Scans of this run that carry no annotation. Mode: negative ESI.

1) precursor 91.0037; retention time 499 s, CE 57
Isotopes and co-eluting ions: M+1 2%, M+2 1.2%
++++ above 50% of base peak: m/z 51.9543 55.9160 59.8872 69.0100 70.0359 72.9068 73.9038 76.0335 78.0196 80.8969 81.0283 82.9928 89.0811

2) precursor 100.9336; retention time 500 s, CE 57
+ below 4%: m/z 100.9334
++ 4-15%: m/z 100.9258
++++ above 50% of base peak: m/z 99.9258

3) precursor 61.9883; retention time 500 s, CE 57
++++ above 50% of base peak: m/z 61.9883

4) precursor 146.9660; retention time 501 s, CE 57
+ below 4%: m/z 79.0667 81.9509 81.9559 85.0296 101.0242 102.9488 103.0405 114.9948 117.9195 123.9463
++ 4-15%: m/z 129.0191
++++ above 50% of base peak: m/z 61.9883

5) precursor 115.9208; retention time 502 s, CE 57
++ 4-15%: m/z 72.0456 73.0295
+++ 15-50%: m/z 98.0249 115.9206
++++ above 50% of base peak: m/z 99.9258

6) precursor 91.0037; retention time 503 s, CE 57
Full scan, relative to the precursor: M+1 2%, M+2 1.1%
++++ above 50% of base peak: m/z 87.2874

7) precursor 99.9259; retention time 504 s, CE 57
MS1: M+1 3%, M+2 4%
+ below 4%: m/z 77.9617 85.9700
++++ above 50% of base peak: m/z 99.9258

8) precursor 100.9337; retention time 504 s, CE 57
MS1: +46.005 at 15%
+ below 4%: m/z 99.9463 100.9333 100.9461 100.9608
++ 4-15%: m/z 100.9258
++++ above 50% of base peak: m/z 99.9258

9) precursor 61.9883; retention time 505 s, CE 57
++++ above 50% of base peak: m/z 61.9883

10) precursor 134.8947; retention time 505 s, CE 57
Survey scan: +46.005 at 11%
+ below 4%: m/z 104.9024
++ 4-15%: m/z 75.0089
+++ 15-50%: m/z 99.9258
++++ above 50% of base peak: m/z 134.8948

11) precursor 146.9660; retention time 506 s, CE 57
+ below 4%: m/z 87.9254 90.0450 102.9485 117.9190 123.9460
++++ above 50% of base peak: m/z 61.9883

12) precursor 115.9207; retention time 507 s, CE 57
++ 4-15%: m/z 72.0455 73.0295
+++ 15-50%: m/z 98.0247 115.9209
++++ above 50% of base peak: m/z 99.9258

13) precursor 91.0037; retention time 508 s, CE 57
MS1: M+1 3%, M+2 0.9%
++++ above 50% of base peak: m/z 59.9585 73.7329

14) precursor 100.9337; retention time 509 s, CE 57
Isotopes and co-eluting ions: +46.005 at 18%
+ below 4%: m/z 99.9057 100.9335 100.9464
++ 4-15%: m/z 100.9259
++++ above 50% of base peak: m/z 99.9258

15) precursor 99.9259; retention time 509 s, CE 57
++++ above 50% of base peak: m/z 99.9258

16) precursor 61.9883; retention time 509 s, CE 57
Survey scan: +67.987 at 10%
++++ above 50% of base peak: m/z 61.9883

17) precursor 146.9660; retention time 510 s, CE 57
+ below 4%: m/z 87.9253 88.9588 90.9334 102.9488 129.0192
++ 4-15%: m/z 123.9464
++++ above 50% of base peak: m/z 61.9883

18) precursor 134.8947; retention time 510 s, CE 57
+ below 4%: m/z 72.9933 113.0765
+++ 15-50%: m/z 75.0088 99.9259
++++ above 50% of base peak: m/z 134.8947

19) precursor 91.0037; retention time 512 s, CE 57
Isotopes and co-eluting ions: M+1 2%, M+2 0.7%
++++ above 50% of base peak: m/z 51.5564 72.0369

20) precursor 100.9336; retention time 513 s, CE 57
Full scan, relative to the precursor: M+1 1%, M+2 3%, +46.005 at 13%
+ below 4%: m/z 99.9035 100.9332 100.9460
++ 4-15%: m/z 100.9259
++++ above 50% of base peak: m/z 99.9258

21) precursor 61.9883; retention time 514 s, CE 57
++++ above 50% of base peak: m/z 61.9883

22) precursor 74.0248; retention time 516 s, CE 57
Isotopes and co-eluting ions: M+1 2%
+ below 4%: m/z 72.0092
++++ above 50% of base peak: m/z 74.0248

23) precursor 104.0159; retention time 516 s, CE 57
+ below 4%: m/z 87.9995 89.1061
++++ above 50% of base peak: m/z 72.0091 74.0248

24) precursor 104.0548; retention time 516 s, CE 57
++++ above 50% of base peak: m/z 72.0091 74.0248

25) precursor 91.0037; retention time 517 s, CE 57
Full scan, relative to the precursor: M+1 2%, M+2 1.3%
++++ above 50% of base peak: m/z 57.3095 58.7689

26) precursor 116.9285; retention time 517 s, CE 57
+ below 4%: m/z 72.0088 74.0247 99.0087 99.9471 100.9261
++ 4-15%: m/z 73.0295
++++ above 50% of base peak: m/z 99.9258 116.9285

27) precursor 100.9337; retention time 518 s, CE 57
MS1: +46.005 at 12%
+++ 15-50%: m/z 69.0373
++++ above 50% of base peak: m/z 100.9334

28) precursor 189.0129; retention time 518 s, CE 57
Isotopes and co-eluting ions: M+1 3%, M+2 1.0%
+ below 4%: m/z 72.0090 74.0248 99.9258 101.9240 115.9204 116.9208 117.9285 189.0125
++ 4-15%: m/z 100.9260 104.0354
++++ above 50% of base peak: m/z 61.9883

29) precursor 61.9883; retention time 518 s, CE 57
++++ above 50% of base peak: m/z 61.9883

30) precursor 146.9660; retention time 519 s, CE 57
+ below 4%: m/z 85.0295 87.9255 101.0243 102.9300 102.9489 103.0400 117.9189 123.9463 129.0196
++++ above 50% of base peak: m/z 61.9883

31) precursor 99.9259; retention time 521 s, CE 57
+ below 4%: m/z 61.9101 83.9773
++++ above 50% of base peak: m/z 99.9258

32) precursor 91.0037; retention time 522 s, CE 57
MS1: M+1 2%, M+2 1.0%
++++ above 50% of base peak: m/z 73.0221 85.7016

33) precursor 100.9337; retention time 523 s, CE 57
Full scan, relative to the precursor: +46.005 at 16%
+ below 4%: m/z 99.9042 100.9332 100.9460 100.9610
++ 4-15%: m/z 100.9260
++++ above 50% of base peak: m/z 99.9258

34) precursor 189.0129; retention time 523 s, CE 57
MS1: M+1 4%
+ below 4%: m/z 50.9196 54.0067 68.9850 115.9217 116.9290 117.9196 129.9628 147.8229 160.8923
++ 4-15%: m/z 99.9257 101.9240 104.0355 116.9207 117.9285 144.8977 189.0132
+++ 15-50%: m/z 100.9260
++++ above 50% of base peak: m/z 61.9883

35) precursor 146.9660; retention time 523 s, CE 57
++ 4-15%: m/z 85.0297 87.9254 103.0597 104.8934 129.0190 139.9370
+++ 15-50%: m/z 102.9488 123.9462
++++ above 50% of base peak: m/z 61.9883

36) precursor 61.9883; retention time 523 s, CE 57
++++ above 50% of base peak: m/z 61.9883

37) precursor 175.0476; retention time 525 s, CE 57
+ below 4%: m/z 132.0612 132.1176 133.0872
+++ 15-50%: m/z 131.0827
++++ above 50% of base peak: m/z 132.0865

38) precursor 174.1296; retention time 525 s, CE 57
+ below 4%: m/z 131.0580 131.1144 132.0865
++++ above 50% of base peak: m/z 131.0826

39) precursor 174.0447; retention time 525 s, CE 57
+ below 4%: m/z 131.0518 131.1066 132.0858
++++ above 50% of base peak: m/z 131.0826

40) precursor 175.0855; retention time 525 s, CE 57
+ below 4%: m/z 132.0554 132.1098 133.0870
+++ 15-50%: m/z 131.0827
++++ above 50% of base peak: m/z 132.0865

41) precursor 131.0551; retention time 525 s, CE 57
++++ above 50% of base peak: m/z 72.0985 79.0100 83.0619 104.8969

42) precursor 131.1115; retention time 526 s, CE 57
++++ above 50% of base peak: m/z 83.0616 85.0770

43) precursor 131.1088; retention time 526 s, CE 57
+++ 15-50%: m/z 105.0169 131.1065
++++ above 50% of base peak: m/z 83.0616 113.0723

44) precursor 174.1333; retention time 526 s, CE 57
+ below 4%: m/z 131.0540 131.1055 132.0866
++++ above 50% of base peak: m/z 131.0826

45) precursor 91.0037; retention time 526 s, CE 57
++++ above 50% of base peak: m/z 64.0450 67.5126 68.3877 70.8006 80.6147

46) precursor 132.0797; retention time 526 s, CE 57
++ 4-15%: m/z 86.0803 114.0754 115.0596 118.1257
+++ 15-50%: m/z 99.9254
++++ above 50% of base peak: m/z 115.9208

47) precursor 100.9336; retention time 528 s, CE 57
+ below 4%: m/z 100.9330 100.9462
++ 4-15%: m/z 100.9259
++++ above 50% of base peak: m/z 99.9258

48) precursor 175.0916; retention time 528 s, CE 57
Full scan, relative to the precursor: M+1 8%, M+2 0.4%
+ below 4%: m/z 132.0572 175.0919
++ 4-15%: m/z 133.0872
+++ 15-50%: m/z 131.0826
++++ above 50% of base peak: m/z 132.0865

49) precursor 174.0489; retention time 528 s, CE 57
+ below 4%: m/z 131.0589 131.1127 132.0863
++++ above 50% of base peak: m/z 131.0826

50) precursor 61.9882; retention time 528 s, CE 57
++++ above 50% of base peak: m/z 61.9883

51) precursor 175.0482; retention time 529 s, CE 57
+ below 4%: m/z 132.0575 133.0877
+++ 15-50%: m/z 131.0826
++++ above 50% of base peak: m/z 132.0865

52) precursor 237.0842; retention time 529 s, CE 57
+ below 4%: m/z 98.9924 225.1702
++ 4-15%: m/z 217.9494
++++ above 50% of base peak: m/z 61.9883

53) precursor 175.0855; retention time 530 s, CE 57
+ below 4%: m/z 132.0629 132.1144 133.0875
+++ 15-50%: m/z 131.0827
++++ above 50% of base peak: m/z 132.0865

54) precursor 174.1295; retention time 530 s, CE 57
+ below 4%: m/z 131.0578 132.0866
++++ above 50% of base peak: m/z 131.0826

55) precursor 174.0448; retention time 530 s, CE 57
+ below 4%: m/z 131.0545 131.1062 132.0864
++++ above 50% of base peak: m/z 131.0826

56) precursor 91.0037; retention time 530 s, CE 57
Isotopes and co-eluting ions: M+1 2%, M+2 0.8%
++++ above 50% of base peak: m/z 58.7306 67.1654

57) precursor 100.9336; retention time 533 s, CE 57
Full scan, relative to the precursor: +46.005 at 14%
++++ above 50% of base peak: m/z 51.0610 83.9865 100.9331

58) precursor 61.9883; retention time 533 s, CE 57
++++ above 50% of base peak: m/z 61.9883

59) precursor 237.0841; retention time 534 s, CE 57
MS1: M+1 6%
+ below 4%: m/z 50.0313 55.1708 68.2805 134.7482 231.9653
++++ above 50% of base peak: m/z 61.9883

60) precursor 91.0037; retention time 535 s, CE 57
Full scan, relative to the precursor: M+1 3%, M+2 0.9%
++++ above 50% of base peak: m/z 65.4226 83.9882 84.0255

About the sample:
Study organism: Eggerthella lenta
Instrument: Thermo Q Exactive HF hybrid Orbitrap
Sample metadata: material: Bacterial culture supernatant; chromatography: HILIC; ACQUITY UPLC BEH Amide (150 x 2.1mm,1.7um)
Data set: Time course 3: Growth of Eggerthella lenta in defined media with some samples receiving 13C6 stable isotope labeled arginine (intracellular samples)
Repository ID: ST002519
